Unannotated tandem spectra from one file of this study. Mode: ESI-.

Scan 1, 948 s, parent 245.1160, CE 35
strong (>30%): 74.031 116.046 128.047
medium (5-30%): 165.071 167.123 170.077 178.067 182.143 200.156 201.072 201.122 203.020 227.150 229.969
weak (<5%): 84.016 166.066 187.024 226.137

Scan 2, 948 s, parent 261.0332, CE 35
strong (>30%): 181.024
weak (<5%): 181.988

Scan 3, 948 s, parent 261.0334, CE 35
strong (>30%): 181.050
weak (<5%): 135.130 181.994

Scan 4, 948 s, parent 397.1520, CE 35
strong (>30%): 283.072
medium (5-30%): 203.082 239.082 268.094 284.075 353.161
weak (<5%): 221.070 222.076 240.086 250.083 328.903 381.950

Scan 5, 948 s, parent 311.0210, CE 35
strong (>30%): 293.010
medium (5-30%): 294.013
weak (<5%): 242.943

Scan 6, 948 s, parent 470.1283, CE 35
strong (>30%): 294.079
medium (5-30%): 198.038 203.018 295.083

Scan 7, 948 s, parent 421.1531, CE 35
strong (>30%): 175.040 245.104
medium (5-30%): 113.034 123.056 246.108
weak (<5%): 352.886 378.108 403.140

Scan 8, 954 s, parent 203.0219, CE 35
strong (>30%): 123.010
medium (5-30%): 79.942
weak (<5%): 187.898 188.000

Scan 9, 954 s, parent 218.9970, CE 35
strong (>30%): 139.043

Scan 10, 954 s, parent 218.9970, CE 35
strong (>30%): 139.005
medium (5-30%): 81.003
weak (<5%): 172.956

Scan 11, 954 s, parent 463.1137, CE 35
strong (>30%): 445.102
medium (5-30%): 287.022 417.107 446.105
weak (<5%): 382.960 418.111

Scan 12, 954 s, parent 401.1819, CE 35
strong (>30%): 383.107
weak (<5%): 384.037 384.067

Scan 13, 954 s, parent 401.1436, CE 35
strong (>30%): 383.078
medium (5-30%): 384.024

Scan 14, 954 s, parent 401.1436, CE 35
strong (>30%): 383.059
medium (5-30%): 384.014

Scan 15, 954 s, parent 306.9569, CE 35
strong (>30%): 187.013
medium (5-30%): 188.016 226.973
weak (<5%): 96.958 124.005 188.005 226.987 238.865 260.923 263.858

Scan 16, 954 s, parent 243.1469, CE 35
strong (>30%): 181.140 199.153 225.134
medium (5-30%): 163.128 174.973 182.144 207.122 226.138
weak (<5%): 127.088 163.055 164.132 200.156

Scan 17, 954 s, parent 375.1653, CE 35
strong (>30%): 199.117
medium (5-30%): 200.120
weak (<5%): 113.035 175.042 193.054 329.077 329.123 357.180

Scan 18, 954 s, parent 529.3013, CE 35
strong (>30%): 471.290
medium (5-30%): 427.260 472.294
weak (<5%): 321.240

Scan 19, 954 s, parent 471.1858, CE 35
strong (>30%): 353.085 453.174
medium (5-30%): 187.007 260.873 354.088 385.205 391.139 403.161 425.033 453.027 454.176
weak (<5%): 269.150 295.117 295.154 352.011 390.913 402.805 425.079

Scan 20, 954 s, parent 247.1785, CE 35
strong (>30%): 229.166
medium (5-30%): 129.104 167.160 230.169
weak (<5%): 99.054 149.147 167.051 167.087 200.900

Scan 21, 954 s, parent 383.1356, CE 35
strong (>30%): 113.036 175.042 207.087
medium (5-30%): 197.026 207.121 208.090 303.117 323.142 365.157
weak (<5%): 176.045 181.141 193.054 217.002 267.148 279.148 303.150 315.174 321.163

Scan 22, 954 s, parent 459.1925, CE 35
strong (>30%): 283.142 401.177
medium (5-30%): 175.038 192.094 207.119 283.147 284.146 383.165 401.182 402.181 441.129 441.179
weak (<5%): 268.117 282.135 401.215 414.096 416.114 441.134

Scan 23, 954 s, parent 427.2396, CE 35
strong (>30%): 175.043 177.147 251.191 351.216 359.170 367.212 409.227
medium (5-30%): 113.037 157.031 207.124 233.178 237.159 251.082 251.117 251.154 359.906 368.216 410.230

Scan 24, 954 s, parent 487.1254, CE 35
strong (>30%): 311.092 428.221 469.169
medium (5-30%): 175.025 187.007 267.102 301.886 311.149 312.096 334.069 344.994 345.155 389.770 425.124 429.222 442.012 443.134 469.113

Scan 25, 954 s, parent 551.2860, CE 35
strong (>30%): 185.063 409.248 453.279
medium (5-30%): 189.097 211.081 229.094 233.128 255.112 273.124 277.158 299.142 317.154 321.188 361.184 365.218 427.261 551.285
weak (<5%): 343.172

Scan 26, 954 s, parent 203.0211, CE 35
strong (>30%): 79.965 123.056
medium (5-30%): 187.996
weak (<5%): 108.032 124.060 160.092 185.136

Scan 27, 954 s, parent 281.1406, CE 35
strong (>30%): 237.146
medium (5-30%): 195.132 238.150 239.126
weak (<5%): 196.135 219.120 237.887 245.057 263.115

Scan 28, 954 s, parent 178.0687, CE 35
strong (>30%): 134.068

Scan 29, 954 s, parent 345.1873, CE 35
strong (>30%): 113.034 157.028 219.017 253.167 265.027 269.164 285.160 316.994 327.174
medium (5-30%): 129.030 175.040 203.020 263.011 265.096 298.982 301.102 318.106 327.210

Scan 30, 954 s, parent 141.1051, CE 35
strong (>30%): 73.036 123.093 125.031
medium (5-30%): 97.038 98.033 98.045 124.027 126.032

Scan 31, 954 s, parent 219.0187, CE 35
strong (>30%): 138.994

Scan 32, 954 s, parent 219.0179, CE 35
strong (>30%): 139.053
medium (5-30%): 79.965 80.973 140.057
weak (<5%): 124.028

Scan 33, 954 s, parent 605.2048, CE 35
strong (>30%): 203.017 379.193
medium (5-30%): 380.196 401.176
weak (<5%): 204.021 383.164 469.170 481.142 537.162 586.261 587.190

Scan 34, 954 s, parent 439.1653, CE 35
strong (>30%): 303.100
medium (5-30%): 175.040 263.117 304.103
weak (<5%): 135.057 193.053 285.087 359.111 381.153 421.152

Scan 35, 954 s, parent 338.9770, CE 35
strong (>30%): 203.001 244.990
medium (5-30%): 242.994 245.993 270.989
weak (<5%): 258.113 258.946 259.145 271.155 292.973 293.137 294.869

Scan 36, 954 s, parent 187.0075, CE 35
strong (>30%): 108.051 125.095
medium (5-30%): 123.043 142.937
weak (<5%): 143.105 158.931

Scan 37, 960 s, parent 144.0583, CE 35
strong (>30%): 80.972 100.942 102.065 126.067
medium (5-30%): 74.031 79.964 83.057 99.053 99.954 100.085 101.070 127.051 127.062

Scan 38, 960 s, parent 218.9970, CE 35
strong (>30%): 138.996
weak (<5%): 79.951

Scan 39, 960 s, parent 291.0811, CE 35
strong (>30%): 211.116
medium (5-30%): 135.057 137.072 212.120 247.916
weak (<5%): 211.080 245.100

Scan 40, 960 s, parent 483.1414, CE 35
strong (>30%): 160.040 175.024 307.107 338.088 453.130 465.130
medium (5-30%): 178.050 277.098 289.097 292.082 306.136 339.091 354.082 415.160 415.196 438.036 454.134 466.133

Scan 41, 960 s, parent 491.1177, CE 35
strong (>30%): 193.035 357.095 445.111 473.106
medium (5-30%): 175.024 293.102 315.085 315.181 348.038 371.074 385.090 401.143 411.106 427.198 431.095 443.096 446.116 473.240

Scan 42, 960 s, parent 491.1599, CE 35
strong (>30%): 193.050 357.126 445.149 473.147
medium (5-30%): 175.038 293.128 315.112 348.067 358.129 371.106 385.124 411.141 423.165 431.133 443.133 473.069 473.279 474.152

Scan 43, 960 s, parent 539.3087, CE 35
strong (>30%): 187.007 269.150 270.828 287.831
medium (5-30%): 270.154 330.028 363.181 396.787 397.003 420.030 460.068 471.184 522.951
weak (<5%): 306.955 363.012 470.869 479.206 493.019

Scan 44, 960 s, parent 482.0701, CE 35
strong (>30%): 187.007
medium (5-30%): 188.010 189.002 212.002 272.828 273.007 294.973 435.987 437.055
weak (<5%): 175.024 305.068 305.101 361.150 363.106 363.166 383.133 401.764 455.066

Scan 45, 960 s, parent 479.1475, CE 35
strong (>30%): 187.007
medium (5-30%): 433.063
weak (<5%): 188.010 269.150 303.052 358.840

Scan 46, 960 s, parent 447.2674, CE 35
strong (>30%): 271.219
medium (5-30%): 175.043 193.055 272.222 367.139
weak (<5%): 271.184 378.955

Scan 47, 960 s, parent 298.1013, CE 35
strong (>30%): 169.046
medium (5-30%): 184.022
weak (<5%): 170.050 229.166

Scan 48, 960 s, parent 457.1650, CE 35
strong (>30%): 187.007 361.936 377.878
medium (5-30%): 175.024 216.909 246.992 280.905 281.138 294.974 304.119 336.988 337.976 338.106 389.770 397.064 411.085 420.029 422.033

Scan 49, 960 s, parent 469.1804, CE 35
strong (>30%): 275.120 293.132
medium (5-30%): 175.043 249.139 276.124 294.136 401.182 451.168
weak (<5%): 177.074 193.055 250.142 452.172

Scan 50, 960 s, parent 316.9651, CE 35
strong (>30%): 187.007
medium (5-30%): 188.010 221.842 237.008 237.076 248.900 270.959
weak (<5%): 180.912

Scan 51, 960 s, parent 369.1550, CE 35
strong (>30%): 113.036 175.042 193.106
medium (5-30%): 193.070 194.110 231.019 232.938 241.112 289.100 300.932 337.162 341.899
weak (<5%): 242.968 275.119 307.149 323.005 323.113 338.166

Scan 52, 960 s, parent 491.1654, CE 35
strong (>30%): 193.056 357.131 445.154 473.152
medium (5-30%): 175.043 293.133 315.117 358.135 371.112 385.128 411.147 431.138 443.139 446.159 474.156
weak (<5%): 194.059 369.132 423.171

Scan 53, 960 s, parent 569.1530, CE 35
strong (>30%): 449.202 471.184
medium (5-30%): 187.007 448.888 450.206 472.187 500.741 501.800 501.880 523.116 550.967
weak (<5%): 358.840 393.098 427.863 501.052 502.114 551.970

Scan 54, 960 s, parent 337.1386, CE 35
strong (>30%): 269.151
medium (5-30%): 216.909 270.154

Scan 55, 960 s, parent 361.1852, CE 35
strong (>30%): 185.136 193.054
medium (5-30%): 113.035 175.042
weak (<5%): 131.048 186.139 194.057 219.086 281.046 303.046

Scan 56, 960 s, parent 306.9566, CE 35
strong (>30%): 187.006
medium (5-30%): 188.009
weak (<5%): 96.960

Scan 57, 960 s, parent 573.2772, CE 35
strong (>30%): 515.270
medium (5-30%): 471.244 516.273
weak (<5%): 472.248

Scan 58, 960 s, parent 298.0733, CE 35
strong (>30%): 169.030
medium (5-30%): 184.005
weak (<5%): 170.034 229.144

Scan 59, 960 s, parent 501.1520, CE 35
strong (>30%): 178.050 356.098
medium (5-30%): 175.024 179.053 333.170 354.082 357.102 385.186 433.078 455.055 465.046 483.057
weak (<5%): 193.034 203.001 325.121 433.972 455.954 482.216

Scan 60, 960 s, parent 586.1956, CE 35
strong (>30%): 294.055
medium (5-30%): 187.007 198.022 269.150 295.058
weak (<5%): 270.154 316.037

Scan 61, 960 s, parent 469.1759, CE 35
strong (>30%): 275.115 293.127
medium (5-30%): 175.038 249.133 276.118 294.131 401.177 451.163
weak (<5%): 177.069 193.050 250.137 452.167

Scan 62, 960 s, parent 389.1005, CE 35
strong (>30%): 269.150
medium (5-30%): 247.839 270.154 343.074 352.073 353.075 371.090
weak (<5%): 187.007 342.889

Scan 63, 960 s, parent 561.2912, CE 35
strong (>30%): 269.150
medium (5-30%): 251.140 270.154
weak (<5%): 207.150 459.941 517.970 543.279

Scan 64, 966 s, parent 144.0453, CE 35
strong (>30%): 80.965 102.056
medium (5-30%): 74.024 75.008 83.050 99.045 100.076 100.933 101.061 126.056 127.039 127.051
weak (<5%): 90.948 98.035 99.945 100.040

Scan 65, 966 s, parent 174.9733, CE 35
strong (>30%): 130.941
medium (5-30%): 146.987

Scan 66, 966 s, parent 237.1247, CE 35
strong (>30%): 195.085
weak (<5%): 196.067 196.124

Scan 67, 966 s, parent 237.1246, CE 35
strong (>30%): 195.105
weak (<5%): 196.167

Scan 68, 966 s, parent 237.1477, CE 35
strong (>30%): 195.034
weak (<5%): 196.065 196.152

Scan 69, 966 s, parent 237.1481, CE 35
strong (>30%): 195.123
weak (<5%): 196.068 196.073

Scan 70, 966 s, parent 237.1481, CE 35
strong (>30%): 195.064
weak (<5%): 196.042 196.079

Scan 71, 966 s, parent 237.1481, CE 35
strong (>30%): 195.116
weak (<5%): 196.064 196.105

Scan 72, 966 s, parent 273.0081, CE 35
strong (>30%): 96.958 179.836 194.050 194.061 229.012 229.026
medium (5-30%): 149.058 150.053 179.846 193.093 229.081 229.139 230.007 230.028 254.141 254.158 255.153 255.171

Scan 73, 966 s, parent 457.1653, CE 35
strong (>30%): 187.007 216.909 411.084
medium (5-30%): 175.024 193.035 281.103 281.138 336.859 337.977 358.841 366.072 377.878 388.206 389.769 411.916 412.086 420.030 421.031

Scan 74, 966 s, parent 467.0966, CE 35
strong (>30%): 421.090
medium (5-30%): 254.856 291.121 368.791 399.108 399.167 421.040 422.094
weak (<5%): 175.024 187.007 290.169 291.087 292.121 347.171 386.893 387.757 393.834 400.112
